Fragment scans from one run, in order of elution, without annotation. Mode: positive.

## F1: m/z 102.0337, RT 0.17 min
84.9598 / 10000; 56.9652 / 2311; 97.0075 / 1428; 71.9522 / 1410; 74.0604 / 597; 60.0448 / 410

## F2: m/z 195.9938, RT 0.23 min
137.1073 / 10000; 84.9598 / 2908; 172.9526 / 2041; 179.1293 / 1875; 173.0292 / 657; 190.9642 / 656; 154.9420 / 644; 155.0188 / 624; 102.9705 / 549; 154.1343 / 451; 149.0127 / 419; 98.9757 / 342; 71.9523 / 311; 179.0909 / 210

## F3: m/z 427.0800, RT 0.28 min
279.0384 / 10000; 261.0280 / 5088; 321.0492 / 4558; 219.0178 / 4321; 243.0174 / 4006; 307.0330 / 3677; 201.0068 / 3167; 237.0282 / 2310; 158.9963 / 1743; 297.0490 / 1687; 98.9753 / 1401; 177.0070 / 1188; 143.0018 / 1052; 170.9966 / 955

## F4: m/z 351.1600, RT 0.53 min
351.1643 / 10000; 254.1113 / 4924; 155.0430 / 2585; 208.1055 / 1718; 122.0268 / 1059; 84.0811 / 880; 195.0252 / 602; 304.1104 / 491; 134.9719 / 472; 142.1894 / 423; 80.0962 / 372

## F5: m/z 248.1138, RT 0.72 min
248.1142 / 10000; 192.9116 / 1633; 230.1039 / 1534; 84.9603 / 1385; 174.9005 / 922; 210.9216 / 484; 215.0803 / 410; 224.9267 / 353; 154.0534 / 291; 141.1673 / 220; 65.9026 / 217

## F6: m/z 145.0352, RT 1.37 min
122.0193 / 10000; 84.9599 / 6865; 121.9662 / 2123; 72.0811 / 1355; 102.9704 / 1204; 97.0080 / 616; 126.9559 / 612; 85.9633 / 555; 103.9552 / 411; 120.9810 / 286; 135.0083 / 247; 62.9297 / 239; 104.0090 / 229; 100.1120 / 225

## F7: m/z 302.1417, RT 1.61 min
302.1414 / 10000; 86.0963 / 1100; 125.0421 / 614; 115.0767 / 604; 145.9849 / 514; 141.1342 / 509; 145.1156 / 495

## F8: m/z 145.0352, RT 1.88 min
122.0193 / 10000; 84.9599 / 7510; 121.9662 / 2123; 102.9705 / 1167; 72.0811 / 861; 97.0078 / 668; 62.9295 / 337; 126.9557 / 333; 100.1119 / 282; 120.9809 / 280; 85.9634 / 242

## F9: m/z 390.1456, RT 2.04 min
390.1463 / 10000; 257.0896 / 6821; 346.1389 / 746; 123.8288 / 742; 97.9480 / 706; 57.0812 / 670; 56.0089 / 565

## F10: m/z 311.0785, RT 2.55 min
311.0786 / 10000; 293.1373 / 614; 243.0465 / 530

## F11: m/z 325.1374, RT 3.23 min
202.0839 / 10000; 146.0578 / 2227; 261.0421 / 1843; 160.0760 / 622; 203.0866 / 474

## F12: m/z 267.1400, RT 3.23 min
207.1017 / 10000; 173.0964 / 5220; 245.0696 / 4517; 147.0806 / 3342; 227.0589 / 2360; 121.0645 / 2072; 249.1117 / 1566; 107.0491 / 1329; 161.0964 / 1279; 263.0808 / 1223; 133.0649 / 1094; 208.1056 / 815; 267.1428 / 643; 221.1176 / 508

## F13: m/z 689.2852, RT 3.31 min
344.1722 / 10000; 343.1652 / 5127; 591.3188 / 4404; 466.2361 / 1161; 299.1405 / 1125; 464.2183 / 921; 329.1497 / 806; 549.4515 / 790; 239.2332 / 744; 75.9714 / 684

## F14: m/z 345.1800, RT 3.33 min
327.1674 / 10000; 345.1748 / 7456; 190.0838 / 2097; 178.0840 / 1436; 281.0695 / 487; 285.1859 / 479; 83.0495 / 462; 328.1715 / 448; 105.0700 / 432; 211.1126 / 419; 202.0846 / 404; 299.1671 / 384; 55.0549 / 369; 126.0910 / 356

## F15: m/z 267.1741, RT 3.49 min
267.1764 / 10000; 249.1637 / 3604; 207.1174 / 1938; 220.1254 / 1333; 81.0701 / 498; 131.0859 / 387; 107.0859 / 385; 221.1331 / 382; 219.1168 / 339; 95.0855 / 335

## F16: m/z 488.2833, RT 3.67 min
196.1082 / 10000; 178.0976 / 2678; 110.0712 / 891; 184.1083 / 822; 197.1110 / 439; 180.1018 / 304

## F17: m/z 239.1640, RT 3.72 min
193.1588 / 10000; 221.1536 / 9712; 239.1613 / 8115; 97.0650 / 5776; 113.0597 / 4429; 119.0856 / 3801; 95.0856 / 3643; 175.1483 / 2568; 69.0703 / 2522; 125.0600 / 2356; 109.1013 / 2316; 67.0546 / 2231; 81.0700 / 2231; 179.1426 / 2177

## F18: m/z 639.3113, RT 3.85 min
345.1553 / 10000; 224.0660 / 8027; 212.0661 / 6069; 389.1450 / 5430; 514.2287 / 3828; 470.2392 / 1224; 639.3157 / 892; 346.1592 / 822; 515.2350 / 347; 337.1476 / 278; 225.0709 / 273; 508.4691 / 217

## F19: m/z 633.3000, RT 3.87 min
383.1284 / 10000; 401.1379 / 4580; 508.2122 / 2756; 633.3007 / 1768; 384.1294 / 634; 401.0851 / 460; 224.0605 / 432; 134.0969 / 415; 425.5095 / 379; 361.1432 / 353; 383.3097 / 329

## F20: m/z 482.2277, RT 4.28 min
313.1542 / 10000; 285.1600 / 2212; 106.0654 / 1284; 180.1015 / 1164; 314.1569 / 1039; 166.0864 / 908; 148.0757 / 878

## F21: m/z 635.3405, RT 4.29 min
331.1629 / 10000; 202.0840 / 5049; 148.0731 / 2001; 206.0789 / 1704; 327.1693 / 1523; 204.0627 / 1255; 332.1671 / 737; 315.1665 / 218

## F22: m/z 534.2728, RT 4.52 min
465.2520 / 10000; 447.2419 / 9990; 511.2580 / 5835; 429.2315 / 4976; 493.2451 / 2323; 411.2190 / 1855; 394.0585 / 667; 368.1748 / 656; 435.1892 / 656; 423.7931 / 647; 174.8314 / 594; 301.6794 / 579; 176.0400 / 547; 169.1636 / 540

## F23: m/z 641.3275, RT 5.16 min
224.0659 / 10000; 337.1498 / 5684; 212.0659 / 3584; 315.1674 / 1886; 349.1503 / 1107; 225.0693 / 564; 338.1530 / 418; 641.3267 / 235

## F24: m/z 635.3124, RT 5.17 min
349.1437 / 10000; 367.1548 / 2664; 224.0596 / 2222; 331.1360 / 2125; 510.2264 / 1218; 343.1412 / 1072; 456.2171 / 940; 242.0693 / 870; 350.1465 / 775; 180.1014 / 737; 164.0474 / 540; 385.1439 / 537; 361.1434 / 413; 254.0698 / 390

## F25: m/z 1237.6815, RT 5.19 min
315.1674 / 10000; 224.0661 / 9058; 202.0839 / 6152; 337.1492 / 5298; 327.1680 / 2062; 148.0736 / 1996; 212.0661 / 1952; 641.3290 / 810; 349.1511 / 534; 1175.8542 / 428; 316.1729 / 418; 456.1757 / 417; 1112.8993 / 409; 865.1282 / 391

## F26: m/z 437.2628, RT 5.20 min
437.2645 / 10000; 95.0855 / 447; 81.0700 / 354; 121.1014 / 341; 147.1167 / 324; 107.0855 / 299; 185.1331 / 298; 133.1013 / 274; 109.1016 / 265; 173.1326 / 257; 107.9674 / 252; 353.2221 / 245; 175.1471 / 243; 285.9622 / 217

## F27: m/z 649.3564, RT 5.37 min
202.0841 / 10000; 315.1676 / 6802; 148.0732 / 3359; 313.1520 / 2861; 327.1679 / 2764; 190.0839 / 2366; 617.3289 / 2366; 492.2466 / 1116; 334.0308 / 726; 462.9449 / 716; 546.7143 / 684; 139.0493 / 643; 306.3278 / 638; 120.9335 / 635

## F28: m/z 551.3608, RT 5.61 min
180.1019 / 10000; 136.1118 / 3953; 259.1795 / 1433; 305.1873 / 788; 232.0755 / 508; 271.8524 / 486; 385.0735 / 471; 334.7935 / 455; 213.9265 / 380

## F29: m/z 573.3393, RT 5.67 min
202.0836 / 10000; 315.1672 / 7754; 327.1700 / 2952; 146.0579 / 2267; 148.0738 / 2236; 407.2584 / 571; 274.2466 / 540; 573.3459 / 505; 173.1045 / 483; 70.9112 / 448; 53.0312 / 421

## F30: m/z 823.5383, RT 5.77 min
449.2578 / 10000; 431.2480 / 6558; 413.2367 / 4087; 450.2606 / 963; 467.2697 / 942; 814.6961 / 732; 271.2839 / 597; 370.8100 / 587; 728.3652 / 584; 694.1205 / 576; 68.0294 / 429; 57.9500 / 422

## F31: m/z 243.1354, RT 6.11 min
243.1360 / 10000; 137.9125 / 747; 202.2076 / 676; 102.1204 / 609

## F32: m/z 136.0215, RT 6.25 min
136.0217 / 10000; 107.0856 / 515; 95.0857 / 404; 79.0545 / 382; 93.0702 / 293; 91.0544 / 284; 94.0655 / 257; 69.0406 / 231; 87.9906 / 229; 109.0649 / 203; 69.0445 / 199; 70.8779 / 182; 58.0816 / 179; 62.0698 / 177

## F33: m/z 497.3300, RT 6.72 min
345.2390 / 10000; 429.2950 / 4239; 433.2630 / 3207; 90.9764 / 2344; 289.1760 / 2089; 455.3055 / 1292; 345.2004 / 1180; 160.1794 / 1158; 479.3464 / 1060; 124.8330 / 1036; 278.7797 / 1009

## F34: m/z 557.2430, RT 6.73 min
421.2691 / 10000; 90.9765 / 4807; 489.2560 / 2394; 422.2728 / 1077; 89.0598 / 681; 421.2161 / 643; 432.9172 / 634; 295.8240 / 575; 434.2859 / 574; 90.0635 / 569; 283.2023 / 540; 522.0486 / 529

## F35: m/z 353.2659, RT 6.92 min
353.2668 / 10000; 80.9480 / 2089; 90.9767 / 1602; 324.2447 / 299; 58.9953 / 274

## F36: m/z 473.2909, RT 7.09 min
187.1115 / 10000; 64.9777 / 3181; 200.9524 / 1838; 447.6641 / 568; 269.1873 / 565; 291.0618 / 515; 188.1145 / 476; 265.3236 / 463; 190.2000 / 418; 364.6962 / 414; 328.7317 / 406; 105.9248 / 362

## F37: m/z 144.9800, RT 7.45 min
121.9661 / 10000; 62.9295 / 1766; 103.9556 / 1201; 144.9822 / 553

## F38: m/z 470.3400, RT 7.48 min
470.3347 / 10000; 321.2761 / 4282; 318.2665 / 1019; 142.1156 / 871; 131.8935 / 731; 81.1051 / 696; 92.0488 / 646

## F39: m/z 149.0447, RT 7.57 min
93.0701 / 10000; 80.9482 / 9682; 121.0286 / 7142; 107.0860 / 5065; 108.0441 / 4352

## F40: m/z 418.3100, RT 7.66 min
165.0911 / 10000; 418.3069 / 4365; 164.0831 / 3464; 400.2961 / 1136; 205.1226 / 1104; 166.0937 / 551; 149.0963 / 473; 64.9778 / 453; 201.1277 / 320; 95.0857 / 296; 62.9732 / 256; 81.9429 / 245; 79.9807 / 242

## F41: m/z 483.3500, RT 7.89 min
483.3516 / 10000; 383.2916 / 5205; 384.2947 / 430; 64.9777 / 371; 432.7767 / 304; 185.2400 / 277; 220.0713 / 262; 71.8983 / 244

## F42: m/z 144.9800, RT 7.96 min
121.9662 / 10000; 62.9295 / 1783; 103.9555 / 1246; 144.9821 / 582

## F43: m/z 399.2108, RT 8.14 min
399.2104 / 10000; 57.0705 / 6841; 199.0727 / 1022; 329.1815 / 758; 79.9128 / 720; 120.9251 / 676; 396.7871 / 658; 337.2788 / 657; 90.1081 / 611; 129.9498 / 570

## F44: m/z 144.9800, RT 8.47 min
121.9662 / 10000; 62.9295 / 1812; 103.9556 / 1221; 144.9822 / 548

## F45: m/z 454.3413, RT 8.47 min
454.3418 / 10000; 172.0497 / 1600; 305.2819 / 968; 213.0885 / 293; 403.4680 / 72; 363.4133 / 69; 142.1458 / 58; 79.9643 / 57

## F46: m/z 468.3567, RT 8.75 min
468.3571 / 10000; 186.0649 / 1290; 305.2814 / 1087; 201.9436 / 83; 204.0755 / 74; 105.0838 / 63; 193.8273 / 62

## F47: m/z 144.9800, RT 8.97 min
121.9661 / 10000; 62.9295 / 1724; 103.9555 / 1237; 144.9821 / 572

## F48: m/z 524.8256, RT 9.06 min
184.8888 / 10000; 252.8763 / 5562; 320.8642 / 2593; 293.6635 / 514; 112.3782 / 506; 275.6440 / 500; 125.6508 / 486; 108.2026 / 456; 278.5053 / 431; 165.2736 / 409; 53.2693 / 348; 89.4985 / 333

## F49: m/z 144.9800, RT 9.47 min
121.9661 / 10000; 62.9295 / 1858; 103.9556 / 1218; 144.9821 / 586

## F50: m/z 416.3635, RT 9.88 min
151.0754 / 10000; 416.3643 / 4824; 191.1059 / 2490; 150.0678 / 2225; 177.0912 / 1350; 205.1219 / 438; 178.0939 / 389; 240.9516 / 300; 348.9528 / 288; 369.3577 / 279; 210.0464 / 275; 122.8711 / 239

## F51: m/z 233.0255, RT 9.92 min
104.0083 / 10000; 87.9772 / 6055; 147.0137 / 2335; 105.0038 / 770; 203.8640 / 647; 162.8556 / 541

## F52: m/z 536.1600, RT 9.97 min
299.0613 / 10000; 167.0555 / 4395; 91.0574 / 2178; 149.0449 / 2144; 281.0508 / 1323; 344.9772 / 1265; 73.0471 / 1204; 300.0614 / 1021; 239.0948 / 986; 415.0362 / 969; 359.0288 / 730; 283.0299 / 640; 195.9701 / 541; 223.0637 / 515

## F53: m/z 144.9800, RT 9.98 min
121.9661 / 10000; 62.9294 / 1876; 103.9556 / 1224; 144.9821 / 674

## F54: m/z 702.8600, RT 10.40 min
226.9518 / 10000; 158.9642 / 5161; 90.9767 / 4460; 119.8444 / 433; 65.9727 / 407

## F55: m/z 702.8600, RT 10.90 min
226.9514 / 10000; 90.9767 / 7305; 158.9636 / 6519; 362.9257 / 1118; 626.5530 / 585; 584.5341 / 575; 143.9263 / 515; 65.0521 / 414

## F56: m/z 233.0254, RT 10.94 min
104.0082 / 10000; 87.9771 / 6079; 147.0140 / 1472; 174.1275 / 921; 77.9775 / 647; 105.0033 / 606; 102.1336 / 564; 55.8945 / 491

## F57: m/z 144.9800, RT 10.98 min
121.9661 / 10000; 62.9294 / 1791; 103.9555 / 1271; 144.9821 / 645

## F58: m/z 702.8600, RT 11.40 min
226.9519 / 10000; 158.9644 / 6069; 90.9766 / 5215; 323.3696 / 532; 232.7446 / 497; 357.1776 / 482; 58.9816 / 356

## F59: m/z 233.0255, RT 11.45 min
104.0081 / 10000; 87.9771 / 5444; 147.0143 / 2712; 72.0143 / 533

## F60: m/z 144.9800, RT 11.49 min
121.9661 / 10000; 62.9294 / 1779; 103.9555 / 1389; 144.9821 / 621

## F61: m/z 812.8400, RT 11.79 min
200.9522 / 10000; 64.9777 / 4795; 336.9265 / 2239; 90.9766 / 1316; 226.9514 / 1004; 158.9637 / 811; 404.9160 / 461

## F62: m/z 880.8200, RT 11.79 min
200.9522 / 10000; 64.9778 / 3931; 336.9267 / 2534; 90.9766 / 1238; 226.9512 / 1099; 158.9641 / 1097; 404.9139 / 714; 589.9648 / 231; 472.8998 / 218; 244.8178 / 202

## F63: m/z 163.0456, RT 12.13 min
140.0299 / 10000; 139.9819 / 5605; 163.0459 / 4553; 100.0243 / 4031; 84.9598 / 3801; 116.9660 / 2242; 140.9725 / 1571; 118.0348 / 1361; 80.9452 / 1353; 121.9576 / 1285; 122.0194 / 1055; 113.9638 / 634; 131.9742 / 557; 102.9701 / 481

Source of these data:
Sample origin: Rattus norvegicus
Instrument: Q Exactive
Preparation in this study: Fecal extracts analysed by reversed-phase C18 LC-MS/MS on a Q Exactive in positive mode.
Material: feces
Setting: chronic disruption of rhythms
Treatment: control diet
Data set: ONR Primary - Rat - fecal
Repository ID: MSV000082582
